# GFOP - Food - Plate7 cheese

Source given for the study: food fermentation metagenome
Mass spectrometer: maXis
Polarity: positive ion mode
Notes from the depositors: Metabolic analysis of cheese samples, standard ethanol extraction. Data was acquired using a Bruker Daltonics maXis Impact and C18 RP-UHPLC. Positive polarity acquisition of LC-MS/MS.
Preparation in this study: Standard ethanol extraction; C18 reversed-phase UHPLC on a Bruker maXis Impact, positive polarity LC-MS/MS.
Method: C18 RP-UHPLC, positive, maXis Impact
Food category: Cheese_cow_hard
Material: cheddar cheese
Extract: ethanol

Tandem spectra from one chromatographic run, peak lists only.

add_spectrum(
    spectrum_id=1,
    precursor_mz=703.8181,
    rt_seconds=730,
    mz_array=np.array([452.277, 690.131, 591.372, 690.451, 423.265]),
    intensity_array=np.array([100, 95, 93, 62, 61])
)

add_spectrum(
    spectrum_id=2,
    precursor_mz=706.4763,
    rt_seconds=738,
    mz_array=np.array([706.484, 409.270, 467.310, 438.283]),
    intensity_array=np.array([100, 6, 5, 5])
)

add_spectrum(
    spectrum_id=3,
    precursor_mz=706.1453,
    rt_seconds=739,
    mz_array=np.array([706.147, 438.286, 505.333, 467.305, 380.240, 389.262]),
    intensity_array=np.array([100, 5, 4, 4, 3, 3])
)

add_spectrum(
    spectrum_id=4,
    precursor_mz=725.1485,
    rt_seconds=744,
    mz_array=np.array([725.149, 685.437, 706.490, 707.167, 710.147, 709.806, 706.142, 591.374, 510.329, 706.803, 452.788, 709.483, 603.536, 649.422, 686.438, 723.481]),
    intensity_array=np.array([100, 12, 11, 10, 8, 8, 8, 7, 6, 6, 6, 6, 5, 5, 5, 5])
)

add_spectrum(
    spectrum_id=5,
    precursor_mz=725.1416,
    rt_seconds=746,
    mz_array=np.array([725.148, 685.434, 709.807, 481.811, 707.455, 591.374, 423.767, 475.281, 176.066, 723.512, 87.044, 706.133]),
    intensity_array=np.array([100, 9, 7, 7, 6, 6, 5, 5, 4, 4, 4, 4])
)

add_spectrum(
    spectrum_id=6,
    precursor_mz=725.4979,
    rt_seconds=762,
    mz_array=np.array([725.496, 685.440, 554.383, 176.067, 467.316]),
    intensity_array=np.array([100, 9, 6, 5, 4])
)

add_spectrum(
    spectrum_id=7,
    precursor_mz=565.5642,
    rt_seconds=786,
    mz_array=np.array([282.279, 310.311, 327.336, 299.309, 283.282, 311.314, 309.328, 328.337, 565.565, 281.300, 158.964, 300.307, 563.379, 284.282, 176.068, 226.949, 312.321]),
    intensity_array=np.array([100, 84, 27, 25, 20, 20, 15, 11, 9, 8, 7, 7, 4, 4, 4, 3, 3])
)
